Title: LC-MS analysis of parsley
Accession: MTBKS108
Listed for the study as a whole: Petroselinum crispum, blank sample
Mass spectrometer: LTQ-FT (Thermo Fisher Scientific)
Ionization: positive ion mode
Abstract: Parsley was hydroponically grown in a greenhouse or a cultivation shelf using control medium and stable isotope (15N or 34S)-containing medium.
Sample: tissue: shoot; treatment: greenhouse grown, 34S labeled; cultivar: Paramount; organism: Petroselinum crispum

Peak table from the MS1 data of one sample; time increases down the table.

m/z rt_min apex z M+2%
327.2713 82.39 2.9e4 - -
376.2876 82.39 2.4e4 1 -
193.0860 82.43 3.7e4 1 -
246.1852 82.56 3.7e4 1 -
204.1020 82.56 2.5e4 - -
183.0863 82.67 2.6e4 1 -
730.4376 82.74 2.4e4 1 -
674.4112 82.74 2.3e4 1 -
455.2406 82.99 7.9e4 1 -
882.5374 83.03 3.5e4 1 16
271.0965 83.03 2.8e4 1 -
471.2146 83.09 6.2e4 1 -
433.2507 83.09 2.8e4 1 -
650.0381 83.13 3.0e4 - -
223.0965 83.13 2.6e4 - -
650.0268 83.16 3.6e4 - -
581.6089 83.16 3.4e4 - -
586.3128 83.16 2.6e4 - -
355.2212 83.19 2.4e4 1 23
387.2168 83.23 7.8e4 1 -
404.2798 83.23 3.5e4 1 -
650.0177 83.23 3.2e4 - -
526.2064 83.23 2.8e4 - -
581.5912 83.23 2.7e4 - -
443.1833 83.23 2.4e4 1 -
405.2275 83.23 2.4e4 - -
552.5181 83.23 2.3e4 - -
762.4948 83.26 1.2e5 1 13
411.1934 83.26 1.0e5 1 -
422.2540 83.26 5.3e4 1 -
886.5456 83.26 4.2e4 1 -
427.2094 83.26 4.0e4 - -
581.5984 83.26 3.6e4 - -
613.9161 83.26 3.2e4 - -
353.2113 83.26 3.1e4 1 -
690.6518 83.26 2.7e4 - -
586.8143 83.26 2.7e4 2 -
765.4344 83.26 2.5e4 1 49
1381.2459 83.26 2.3e4 - -
798.3805 83.29 6.7e4 1 26
372.2297 83.29 3.8e4 - -
526.2129 83.29 3.6e4 - -
613.9067 83.29 3.1e4 - -
472.1546 83.29 3.0e4 - -
418.2956 83.29 2.9e4 - -
480.4541 83.29 2.6e4 - -
736.6832 83.29 2.3e4 - -
223.0966 83.33 4.2e4 1 -
526.2209 83.33 3.6e4 - -
480.4602 83.33 2.7e4 - -
783.4252 83.33 2.6e4 - -
552.5259 83.33 2.5e4 - -
769.4570 83.33 2.5e4 - -
287.2119 83.33 2.4e4 - -
736.6963 83.33 2.3e4 - -
393.2039 83.36 2.9e4 1 -
581.6269 83.36 2.5e4 - -
183.0862 83.36 2.3e4 - -
454.2842 83.46 3.9e4 1 -
581.6137 83.46 3.4e4 - -
650.0336 83.46 2.8e4 - -
613.9217 83.46 2.4e4 - -
480.4644 83.46 2.3e4 - -
183.0858 83.49 2.5e4 - -
471.2143 83.88 3.4e4 1 10
183.0863 83.88 2.4e4 - -
433.2583 83.92 1.1e5 1 3
455.2404 83.92 2.6e4 1 -
213.1484 84.03 2.6e4 1 -
213.1485 84.18 3.7e4 1 -
183.0859 84.32 2.6e4 - -
357.2423 84.40 4.5e4 1 -
344.2297 84.43 2.5e4 - -
183.0858 84.47 2.4e4 - -
679.4055 84.69 5.3e4 1 9
517.3525 84.69 4.4e4 1 -
814.5312 85.50 3.2e4 1 12
183.0864 85.58 2.6e4 - -
730.4374 85.77 2.3e4 1 10
480.3083 85.84 5.6e4 1 -
746.4686 85.95 3.6e4 1 11
207.1015 86.10 6.4e4 1 -
355.2841 86.17 2.4e4 1 -
207.1013 86.21 4.8e4 - -
658.4076 86.21 3.2e4 1 -
249.2042 86.24 3.7e4 1 -
499.3265 86.24 3.4e4 1 -
522.2827 86.35 4.8e4 1 -
700.4267 86.42 2.8e4 1 9
233.0443 86.42 2.7e4 1 -
318.1335 86.49 4.7e4 1 -
618.2332 86.53 7.2e4 1 6
233.0445 86.53 2.9e4 1 -
327.2713 86.63 2.3e4 - -
496.3294 87.01 5.8e4 1 -
526.2038 87.28 2.4e4 - -
581.5797 87.35 3.3e4 - -
271.0913 87.35 3.3e4 - -
558.2121 87.38 2.7e4 1 -
649.9908 87.38 2.4e4 - -
203.0338 87.42 9.3e4 1 -
581.5726 87.42 2.7e4 - -
526.1858 87.42 2.4e4 - -
480.4396 87.45 2.4e4 - -
541.1857 87.49 7.5e4 1 -
526.1945 87.49 3.3e4 - -
581.5878 87.49 3.1e4 - -
650.0016 87.49 2.9e4 - -
613.8911 87.49 2.7e4 - -
203.0339 87.52 8.7e4 1 -
534.3636 87.52 4.8e4 1 -
650.0108 87.58 2.4e4 - -
613.8995 87.58 2.3e4 - -
284.2008 87.62 5.3e4 1 -
277.1797 87.62 3.6e4 1 -
485.3413 87.62 3.3e4 1 -
581.5690 87.62 2.5e4 - -
522.3554 87.78 9.5e4 1 -
578.3208 87.78 4.3e4 1 39
546.3191 87.89 3.6e4 1 -
712.4268 88.15 2.5e4 1 -
183.0863 88.26 2.4e4 - -
357.2423 88.41 8.6e4 1 2
534.2944 88.44 7.7e4 1 9
419.2064 88.44 3.6e4 1 -
401.1958 88.44 2.8e4 1 -
436.2329 88.48 6.4e4 1 -
490.2682 89.11 5.9e4 1 11
658.4163 89.30 7.0e4 1 7
623.3791 89.33 2.3e4 1 8
758.4688 89.52 2.6e4 1 -
446.2421 89.93 2.9e4 1 14
510.3637 90.37 3.1e4 1 -
327.2713 90.41 2.5e4 - -
373.1774 90.82 9.9e4 1 7
235.1693 90.85 4.6e4 1 -
357.2035 90.89 3.0e4 1 -
634.4081 91.11 4.0e4 1 -
691.4057 91.15 3.6e4 1 8
742.4744 91.45 3.6e4 1 12
618.4279 91.65 8.2e4 1 8
601.4256 91.69 6.7e4 1 8
583.4149 91.69 4.8e4 1 7
853.4949 91.89 5.7e4 1 14
691.4421 91.96 2.8e4 1 13
893.4882 91.96 2.4e4 1 -
909.4619 91.96 2.3e4 1 10
742.4744 92.08 2.9e4 1 12
264.2322 92.23 5.3e4 1 -
684.4319 92.51 1.1e5 1 6
752.3846 93.42 2.9e4 1 8
398.1964 93.84 3.2e4 1 -
327.2714 93.99 2.6e4 - -
618.4282 94.02 8.7e4 1 7
583.4150 94.02 4.2e4 1 9
601.4259 94.02 2.9e4 1 9
730.4744 94.10 4.2e4 1 7
635.4312 94.14 5.9e4 - -
617.4204 94.21 4.9e4 - -
636.4346 94.29 2.3e4 - -
279.1591 94.43 5.1e4 1 -
264.2323 94.43 3.0e4 1 -
468.2383 94.47 2.4e4 1 -
421.2012 94.66 2.9e4 - -
716.4593 95.14 3.3e4 1 -
698.4259 95.29 4.8e4 1 -
665.4182 95.29 2.5e4 - -
1378.8667 95.32 3.4e4 1 -
704.4075 95.36 4.7e4 1 4
482.3247 95.54 2.6e4 1 -
675.4113 95.81 3.0e4 1 8
693.4215 95.84 1.1e5 1 7
731.3778 95.84 3.9e4 1 9
531.3685 95.84 3.1e4 1 -
763.4187 95.92 5.0e4 1 12
353.2112 95.96 8.7e4 1 -
409.1777 95.96 6.3e4 1 8
583.4152 95.96 3.0e4 1 9
601.4260 95.96 2.7e4 1 -
618.4290 96.00 5.0e4 1 13
327.2715 96.11 2.4e4 - -
686.4482 96.48 2.4e4 - -
890.5491 96.67 3.0e4 1 -
478.3167 96.79 2.6e4 1 -
796.5217 96.82 3.1e4 1 14
754.4743 97.20 8.2e4 1 -
327.2715 97.24 2.5e4 - -
710.4486 97.35 2.3e4 1 -
782.4582 97.58 5.6e4 1 8
473.3629 97.62 4.9e4 1 -
864.5269 97.70 6.3e4 1 14
662.4403 97.73 3.2e4 1 7
677.3793 98.30 2.6e4 1 11
715.3352 98.30 2.5e4 1 14
796.5217 98.34 1.0e5 1 9
409.2740 98.53 4.4e4 1 4
633.3529 98.67 3.1e4 1 8
671.3087 98.67 2.7e4 1 15
712.4645 98.82 3.3e4 - -
506.2543 98.89 8.7e4 1 5
